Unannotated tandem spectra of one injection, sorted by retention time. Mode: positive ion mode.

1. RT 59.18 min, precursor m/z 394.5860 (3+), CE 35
**above 40% of base peak** 377.247
**10-40%** 282.489 / 373.760 / 376.296 / 526.579
**below 10%** 168.897 / 237.202 / 264.715 / 277.094 / 280.172

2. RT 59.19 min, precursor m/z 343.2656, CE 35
**above 40% of base peak** 325.288
**below 10%** 283.096

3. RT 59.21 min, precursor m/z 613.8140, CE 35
**above 40% of base peak** 356.036 / 553.179 / 577.251 / 591.523 / 595.297 / 596.892
**10-40%** 289.232 / 354.211 / 481.356 / 598.286

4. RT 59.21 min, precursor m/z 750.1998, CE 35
**above 40% of base peak** 507.447 / 691.242 / 730.778 / 731.420
**10-40%** 351.233 / 694.158

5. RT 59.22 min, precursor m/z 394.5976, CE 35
**above 40% of base peak** 377.276
**10-40%** 192.195 / 350.320 / 353.200 / 359.159 / 376.146
**below 10%** 157.970 / 291.163 / 345.130 / 374.239

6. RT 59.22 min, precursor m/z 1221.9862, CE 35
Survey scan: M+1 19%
**above 40% of base peak** 989.717 / 1090.107 / 1091.125
**10-40%** 663.172 / 878.003
**below 10%** 977.846 / 991.431

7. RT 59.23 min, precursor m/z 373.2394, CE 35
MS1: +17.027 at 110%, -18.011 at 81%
**above 40% of base peak** 337.338 / 354.660 / 355.375
**10-40%** 259.191 / 265.303 / 279.304 / 281.055 / 313.302 / 356.222 / 363.907

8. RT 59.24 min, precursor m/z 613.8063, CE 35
**above 40% of base peak** 584.406
**10-40%** 207.160 / 317.152 / 356.993 / 544.600 / 545.350 / 551.634
**below 10%** 313.003 / 365.096 / 560.126

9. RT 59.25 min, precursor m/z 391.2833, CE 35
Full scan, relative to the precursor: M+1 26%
**above 40% of base peak** 148.940 / 149.836 / 279.852 / 374.342
**10-40%** 167.961 / 182.870 / 260.152 / 343.403 / 357.177 / 375.116

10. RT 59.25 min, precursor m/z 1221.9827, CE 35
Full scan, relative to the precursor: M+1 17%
**above 40% of base peak** 846.981 / 878.170 / 978.282 / 1090.205
**10-40%** 516.954 / 666.051 / 882.213 / 976.128 / 990.367

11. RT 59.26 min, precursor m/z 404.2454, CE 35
**above 40% of base peak** 355.184 / 369.216
**10-40%** 337.276 / 351.239 / 373.075 / 386.345 / 387.224
**below 10%** 232.971 / 341.344 / 362.948

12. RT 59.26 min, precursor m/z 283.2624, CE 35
**above 40% of base peak** 265.202
**10-40%** 241.128 / 247.252
**below 10%** 125.056 / 176.996 / 183.014 / 193.192

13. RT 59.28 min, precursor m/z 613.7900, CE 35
**above 40% of base peak** 491.828 / 523.457 / 529.411 / 571.182 / 577.401 / 593.125 / 595.578
**10-40%** 335.298 / 453.319 / 583.853

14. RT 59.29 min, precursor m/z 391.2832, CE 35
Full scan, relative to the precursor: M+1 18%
**above 40% of base peak** 149.016 / 150.067 / 167.110 / 280.081
**10-40%** 193.175 / 215.236 / 260.805 / 278.896 / 343.189 / 375.201

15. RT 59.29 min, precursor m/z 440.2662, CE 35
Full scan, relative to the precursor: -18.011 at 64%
**above 40% of base peak** 215.195 / 218.757 / 251.210 / 351.383 / 398.011 / 399.298
**10-40%** 369.208 / 394.825 / 422.294

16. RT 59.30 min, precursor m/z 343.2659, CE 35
**above 40% of base peak** 325.315
**below 10%** 163.091

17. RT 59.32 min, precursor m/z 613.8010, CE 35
**above 40% of base peak** 441.515 / 509.355 / 519.380 / 539.662 / 596.403 / 605.062
**10-40%** 460.549 / 565.609 / 567.408 / 579.032

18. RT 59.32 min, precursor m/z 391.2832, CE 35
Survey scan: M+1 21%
**above 40% of base peak** 148.899 / 150.028 / 167.025 / 279.202 / 280.148 / 374.241 / 375.127
**10-40%** 167.903 / 261.755 / 356.708

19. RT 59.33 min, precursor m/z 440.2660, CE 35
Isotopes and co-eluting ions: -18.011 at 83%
**above 40% of base peak** 422.251
**10-40%** 158.984 / 277.225 / 377.181 / 387.234 / 394.348 / 398.936
**below 10%** 151.927 / 324.000 / 395.840

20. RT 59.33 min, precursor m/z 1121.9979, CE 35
**above 40% of base peak** 665.741
**10-40%** 434.002 / 878.352 / 879.233 / 890.268 / 891.370 / 931.378 / 989.824 / 1029.994

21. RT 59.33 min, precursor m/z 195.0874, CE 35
**above 40% of base peak** 138.036
**10-40%** 177.037
**below 10%** 135.012 / 151.148 / 154.010 / 162.852

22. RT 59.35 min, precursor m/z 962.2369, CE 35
**above 40% of base peak** 839.247 / 894.115 / 916.336 / 953.374
**10-40%** 383.031 / 900.246

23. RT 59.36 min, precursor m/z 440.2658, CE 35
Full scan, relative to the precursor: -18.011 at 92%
**above 40% of base peak** 351.759 / 352.692 / 422.278
**10-40%** 358.318 / 366.410 / 368.974 / 380.240 / 386.899 / 423.285 / 431.498

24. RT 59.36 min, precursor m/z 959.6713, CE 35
**above 40% of base peak** 957.234
**10-40%** 589.972 / 834.102 / 940.715

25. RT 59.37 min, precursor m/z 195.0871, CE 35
**above 40% of base peak** 138.006
**10-40%** 133.138 / 153.891 / 176.925

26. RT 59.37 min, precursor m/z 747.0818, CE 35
**above 40% of base peak** 710.692 / 733.782
**10-40%** 266.195 / 479.473 / 563.535 / 566.943 / 703.506 / 711.315 / 728.163
**below 10%** 728.872

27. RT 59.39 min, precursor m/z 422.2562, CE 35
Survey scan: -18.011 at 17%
**above 40% of base peak** 337.263 / 351.297 / 369.220 / 391.139 / 404.145
**10-40%** 272.936 / 283.281 / 293.353 / 372.708 / 405.038

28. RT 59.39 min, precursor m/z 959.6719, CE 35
**above 40% of base peak** 875.226 / 941.054
**10-40%** 349.395 / 851.276 / 918.352 / 923.189 / 928.614

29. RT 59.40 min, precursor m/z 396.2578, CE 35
**above 40% of base peak** 236.906 / 361.435 / 378.442
**10-40%** 146.103 / 154.855 / 214.215 / 241.174 / 304.883 / 355.077
**below 10%** 123.122

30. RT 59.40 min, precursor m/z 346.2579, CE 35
**above 40% of base peak** 328.199
**10-40%** 173.845 / 207.249 / 235.230 / 238.738 / 275.216 / 278.929 / 293.256 / 297.082 / 314.666

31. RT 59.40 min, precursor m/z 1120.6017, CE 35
**above 40% of base peak** 862.822 / 878.052 / 1100.453 / 1102.792
**10-40%** 778.043 / 990.441 / 1022.732

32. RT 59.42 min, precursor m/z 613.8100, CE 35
**above 40% of base peak** 366.291 / 500.557 / 581.445 / 600.166
**10-40%** 367.713 / 446.393 / 552.545 / 577.522 / 586.101 / 595.484

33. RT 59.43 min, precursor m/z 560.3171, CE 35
**above 40% of base peak** 551.249
**10-40%** 304.322 / 346.882 / 496.379 / 502.079 / 550.247
**below 10%** 542.154

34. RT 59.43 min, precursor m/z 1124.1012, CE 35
**above 40% of base peak** 879.790

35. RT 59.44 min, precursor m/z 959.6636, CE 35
**above 40% of base peak** 559.287 / 931.510 / 940.954

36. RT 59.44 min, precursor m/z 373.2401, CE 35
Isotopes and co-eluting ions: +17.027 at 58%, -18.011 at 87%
**above 40% of base peak** 172.958 / 281.184 / 299.872 / 301.033 / 323.219 / 324.148 / 332.140 / 337.371
**10-40%** 279.091 / 328.379

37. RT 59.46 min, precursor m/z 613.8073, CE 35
**above 40% of base peak** 370.917 / 379.340 / 464.108 / 471.265 / 595.710

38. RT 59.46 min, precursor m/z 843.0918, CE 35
**above 40% of base peak** 306.754 / 491.930 / 797.031 / 806.691 / 807.499
**10-40%** 727.688 / 746.755 / 761.590 / 777.242 / 778.373

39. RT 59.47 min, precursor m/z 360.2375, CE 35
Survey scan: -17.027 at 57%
**above 40% of base peak** 289.277 / 293.299 / 310.955 / 342.150 / 343.220
**10-40%** 252.210 / 253.275 / 283.207 / 297.333 / 325.058

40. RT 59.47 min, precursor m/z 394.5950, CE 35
**above 40% of base peak** 376.296 / 377.349
**10-40%** 242.082 / 296.367 / 330.978 / 351.402 / 358.799
**below 10%** 290.250 / 297.153 / 299.330

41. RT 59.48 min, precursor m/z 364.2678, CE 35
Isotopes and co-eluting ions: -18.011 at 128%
**above 40% of base peak** 346.403 / 347.107
**10-40%** 196.921 / 241.290 / 308.095 / 310.378 / 314.872 / 319.109 / 329.118 / 339.387

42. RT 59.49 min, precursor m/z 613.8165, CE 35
**above 40% of base peak** 415.277 / 586.255 / 595.207 / 602.706
**10-40%** 440.172 / 534.104 / 540.819 / 575.980 / 577.358 / 596.064

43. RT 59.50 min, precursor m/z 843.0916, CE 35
**above 40% of base peak** 730.178 / 798.234 / 824.134 / 826.277

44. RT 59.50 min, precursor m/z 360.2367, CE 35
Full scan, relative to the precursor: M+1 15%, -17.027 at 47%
**above 40% of base peak** 325.055 / 343.236
**10-40%** 103.137 / 109.011 / 134.978 / 235.189 / 274.226 / 295.355 / 311.726 / 319.233

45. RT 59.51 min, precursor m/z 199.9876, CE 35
**above 40% of base peak** 158.804
**10-40%** 183.080
**below 10%** 181.832

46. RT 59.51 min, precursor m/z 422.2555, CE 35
**above 40% of base peak** 131.127 / 170.191 / 257.201 / 341.225 / 369.137 / 386.829 / 391.027 / 404.447 / 405.404 / 412.499

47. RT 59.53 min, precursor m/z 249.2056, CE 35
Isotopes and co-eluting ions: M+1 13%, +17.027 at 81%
**above 40% of base peak** 172.966
**10-40%** 231.105
**below 10%** 193.127

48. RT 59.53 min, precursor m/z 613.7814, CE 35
**above 40% of base peak** 385.022 / 397.072 / 431.235 / 457.453 / 546.739 / 594.941 / 611.526
**10-40%** 543.987 / 578.074

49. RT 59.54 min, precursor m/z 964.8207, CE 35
**above 40% of base peak** 345.221 / 891.691 / 929.176
**10-40%** 479.821

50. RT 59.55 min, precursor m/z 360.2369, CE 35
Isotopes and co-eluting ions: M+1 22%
**above 40% of base peak** 179.061 / 188.996 / 193.158 / 249.304 / 251.294 / 252.297 / 270.714 / 289.213 / 324.819 / 342.424

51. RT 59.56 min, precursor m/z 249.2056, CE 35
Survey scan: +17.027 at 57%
**above 40% of base peak** 172.884
**10-40%** 114.891 / 230.987
**below 10%** 174.927

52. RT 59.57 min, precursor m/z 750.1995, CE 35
**above 40% of base peak** 550.018 / 600.343 / 632.123 / 683.791 / 731.251 / 732.919 / 736.221 / 742.371
**10-40%** 531.266 / 714.034

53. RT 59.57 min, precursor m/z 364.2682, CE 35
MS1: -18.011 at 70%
**above 40% of base peak** 347.006
**10-40%** 193.122 / 283.822 / 311.109 / 328.191 / 334.754 / 335.893 / 343.084 / 345.755 / 355.251

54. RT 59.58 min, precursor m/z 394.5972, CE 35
**above 40% of base peak** 377.345
**10-40%** 177.050 / 326.742 / 359.192 / 376.199
**below 10%** 260.280 / 265.291 / 336.186 / 350.326 / 353.061

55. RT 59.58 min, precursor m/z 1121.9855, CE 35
**above 40% of base peak** 778.242 / 890.038 / 990.019
**10-40%** 666.661 / 878.213 / 879.238 / 991.216
**below 10%** 643.917 / 646.269 / 790.031

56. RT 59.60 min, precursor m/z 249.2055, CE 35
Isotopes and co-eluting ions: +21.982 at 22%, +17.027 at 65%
**above 40% of base peak** 172.981
**10-40%** 114.896 / 116.944 / 175.034 / 231.072

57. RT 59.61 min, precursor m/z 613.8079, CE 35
**above 40% of base peak** 364.998 / 397.427 / 438.127 / 535.290 / 595.446
**10-40%** 578.005

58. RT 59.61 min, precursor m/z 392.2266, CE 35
**above 40% of base peak** 149.037 / 374.097
**10-40%** 278.795 / 279.863 / 289.334 / 293.222 / 335.385 / 351.250
**below 10%** 139.158 / 304.146

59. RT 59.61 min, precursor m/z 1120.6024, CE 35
**above 40% of base peak** 837.737 / 890.013 / 1103.066
**10-40%** 596.769 / 733.846 / 1045.262
**below 10%** 879.474

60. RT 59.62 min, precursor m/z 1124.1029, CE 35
**above 40% of base peak** 881.389 / 991.451 / 1059.551 / 1105.414

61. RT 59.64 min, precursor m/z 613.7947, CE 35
**above 40% of base peak** 351.114 / 385.326 / 515.214 / 538.941 / 568.542 / 596.954
**10-40%** 353.034 / 509.899 / 523.530

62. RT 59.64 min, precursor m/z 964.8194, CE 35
**above 40% of base peak** 943.361 / 946.619
**10-40%** 929.515 / 937.697 / 947.326
**below 10%** 683.962

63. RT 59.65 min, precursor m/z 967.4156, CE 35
**above 40% of base peak** 662.203 / 810.827 / 827.895

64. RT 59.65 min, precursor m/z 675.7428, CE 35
**above 40% of base peak** 449.258

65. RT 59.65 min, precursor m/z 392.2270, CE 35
**above 40% of base peak** 149.118 / 279.901 / 366.910
**10-40%** 150.050 / 167.119 / 279.059 / 318.396 / 360.912 / 373.814 / 375.021

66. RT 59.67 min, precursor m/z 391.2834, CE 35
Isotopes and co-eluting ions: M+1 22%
**above 40% of base peak** 148.979 / 149.930 / 278.963 / 279.791 / 374.148 / 375.148
**10-40%** 166.910 / 167.913 / 328.840 / 356.314

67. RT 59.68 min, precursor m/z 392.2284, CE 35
**above 40% of base peak** 148.983 / 149.996 / 279.842
**10-40%** 166.965 / 167.794 / 189.074 / 213.156 / 261.829 / 278.849 / 288.992

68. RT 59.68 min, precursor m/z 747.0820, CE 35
**above 40% of base peak** 259.060 / 654.302 / 671.516 / 703.034 / 729.040
**10-40%** 433.173

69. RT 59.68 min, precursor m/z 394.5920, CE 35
**above 40% of base peak** 377.252
**10-40%** 279.340 / 307.252 / 343.107 / 353.059 / 360.310 / 376.294
**below 10%** 280.233 / 333.212 / 366.338

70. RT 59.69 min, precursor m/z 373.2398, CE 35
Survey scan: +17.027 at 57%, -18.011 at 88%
**above 40% of base peak** 355.305
**10-40%** 287.250 / 332.352 / 337.392 / 338.253 / 342.164
**below 10%** 242.875 / 271.141 / 313.955 / 339.225

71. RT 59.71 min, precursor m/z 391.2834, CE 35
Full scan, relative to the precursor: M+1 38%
**above 40% of base peak** 148.962 / 150.002 / 261.131 / 356.961
**10-40%** 124.916 / 187.209 / 241.126 / 278.972 / 279.870 / 319.912

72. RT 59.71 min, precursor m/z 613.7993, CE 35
**above 40% of base peak** 569.154
**10-40%** 474.984 / 559.497 / 577.557 / 596.987
**below 10%** 382.714

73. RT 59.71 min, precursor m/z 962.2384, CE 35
**above 40% of base peak** 261.728 / 871.368 / 910.172 / 938.026

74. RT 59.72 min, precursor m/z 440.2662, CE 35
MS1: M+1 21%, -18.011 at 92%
**above 40% of base peak** 208.164 / 216.853 / 227.237 / 312.362 / 394.015 / 399.190 / 404.750 / 420.323 / 421.887
**10-40%** 255.079

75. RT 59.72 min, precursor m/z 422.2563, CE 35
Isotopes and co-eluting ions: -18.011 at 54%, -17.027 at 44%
**above 40% of base peak** 264.948 / 391.122 / 404.175
**10-40%** 172.870 / 179.041 / 261.167 / 369.458 / 373.262 / 387.183 / 413.353

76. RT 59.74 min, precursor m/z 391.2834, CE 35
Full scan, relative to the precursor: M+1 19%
**above 40% of base peak** 148.984 / 279.787 / 343.177
**10-40%** 136.983 / 150.118 / 167.003 / 233.254 / 260.040 / 278.857 / 361.111

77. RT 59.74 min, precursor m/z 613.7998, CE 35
**above 40% of base peak** 317.352 / 566.912 / 596.622
**10-40%** 337.216 / 429.995 / 487.194 / 551.027 / 592.919 / 594.830 / 602.110

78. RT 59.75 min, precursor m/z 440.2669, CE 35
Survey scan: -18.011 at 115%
**above 40% of base peak** 422.031
**10-40%** 126.899 / 204.084 / 252.888 / 269.300 / 353.236 / 368.707 / 378.114 / 405.064 / 410.094

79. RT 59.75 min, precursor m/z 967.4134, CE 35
**above 40% of base peak** 967.405
**10-40%** 863.973 / 949.825 / 964.176

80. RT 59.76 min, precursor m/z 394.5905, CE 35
**above 40% of base peak** 376.243 / 377.390
**10-40%** 163.007 / 285.315 / 327.723 / 348.158 / 353.242 / 359.173 / 363.197 / 385.465

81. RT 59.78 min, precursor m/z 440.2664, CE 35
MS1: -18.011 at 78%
**above 40% of base peak** 404.319
**10-40%** 151.104 / 187.090 / 195.241 / 217.243 / 228.871 / 325.345 / 381.431 / 399.367 / 405.261

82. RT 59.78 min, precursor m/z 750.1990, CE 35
**above 40% of base peak** 718.267
**10-40%** 390.866 / 598.741 / 707.672 / 730.908

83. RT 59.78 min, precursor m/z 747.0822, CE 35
**above 40% of base peak** 210.187

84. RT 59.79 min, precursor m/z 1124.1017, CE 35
**above 40% of base peak** 600.190 / 777.146 / 990.005 / 990.745 / 992.366 / 1082.151 / 1105.415
**10-40%** 879.203

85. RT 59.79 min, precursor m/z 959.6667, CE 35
**above 40% of base peak** 942.117
**10-40%** 597.156 / 931.537

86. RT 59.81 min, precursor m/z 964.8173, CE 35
**above 40% of base peak** 267.090

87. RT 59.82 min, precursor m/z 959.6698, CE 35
**above 40% of base peak** 905.994 / 912.507
**10-40%** 553.471 / 721.966 / 915.848
**below 10%** 916.800

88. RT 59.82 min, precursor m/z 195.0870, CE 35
**above 40% of base peak** 137.980
**10-40%** 176.972
**below 10%** 150.986 / 153.949

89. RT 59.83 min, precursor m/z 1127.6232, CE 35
**above 40% of base peak** 573.398 / 780.733

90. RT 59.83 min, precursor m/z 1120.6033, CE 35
**above 40% of base peak** 453.982 / 758.188
**10-40%** 677.958 / 696.988 / 990.303

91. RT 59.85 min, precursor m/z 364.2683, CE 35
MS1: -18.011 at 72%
**above 40% of base peak** 123.026 / 237.269 / 298.962 / 323.084 / 333.203 / 345.810
**10-40%** 173.138 / 315.064 / 320.379 / 347.407

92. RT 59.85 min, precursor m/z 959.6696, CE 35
**above 40% of base peak** 803.413 / 921.030
**10-40%** 729.374 / 799.097 / 923.320

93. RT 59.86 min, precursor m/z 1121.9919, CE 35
**above 40% of base peak** 989.989
**10-40%** 778.881 / 878.063 / 878.960 / 890.079 / 991.159 / 1122.008
**below 10%** 745.789 / 757.914 / 1085.958

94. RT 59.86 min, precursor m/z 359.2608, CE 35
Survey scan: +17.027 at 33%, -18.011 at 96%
**above 40% of base peak** 341.225
**10-40%** 312.866 / 323.095
**below 10%** 229.027 / 265.123 / 272.263 / 294.911 / 309.750

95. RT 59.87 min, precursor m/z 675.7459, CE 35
**above 40% of base peak** 460.119 / 631.272 / 653.881 / 657.846
**10-40%** 237.008 / 405.472 / 413.384 / 651.733
**below 10%** 559.271

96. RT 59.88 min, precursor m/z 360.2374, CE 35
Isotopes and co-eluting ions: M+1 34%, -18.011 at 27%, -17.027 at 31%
**above 40% of base peak** 236.887 / 324.323 / 325.152 / 342.409
**10-40%** 225.195 / 271.034 / 273.064 / 307.163 / 311.213 / 341.760

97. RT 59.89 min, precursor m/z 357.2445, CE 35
**above 40% of base peak** 339.295
**below 10%** 185.978 / 264.954 / 315.980 / 321.353 / 348.414

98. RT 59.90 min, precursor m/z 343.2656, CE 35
**above 40% of base peak** 325.245
**10-40%** 307.145

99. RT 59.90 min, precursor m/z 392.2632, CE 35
**above 40% of base peak** 148.935 / 149.897 / 279.063 / 280.054 / 374.420
**10-40%** 145.020 / 185.051 / 218.944 / 343.074 / 356.110

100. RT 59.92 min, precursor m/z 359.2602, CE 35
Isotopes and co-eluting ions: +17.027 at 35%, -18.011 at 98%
**above 40% of base peak** 325.048 / 342.302
**10-40%** 192.855 / 221.036 / 225.012 / 249.144 / 289.095 / 297.153 / 311.076 / 329.279

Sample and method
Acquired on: LTQ-FT (Thermo Fisher Scientific)
Sample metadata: blank injection
Title: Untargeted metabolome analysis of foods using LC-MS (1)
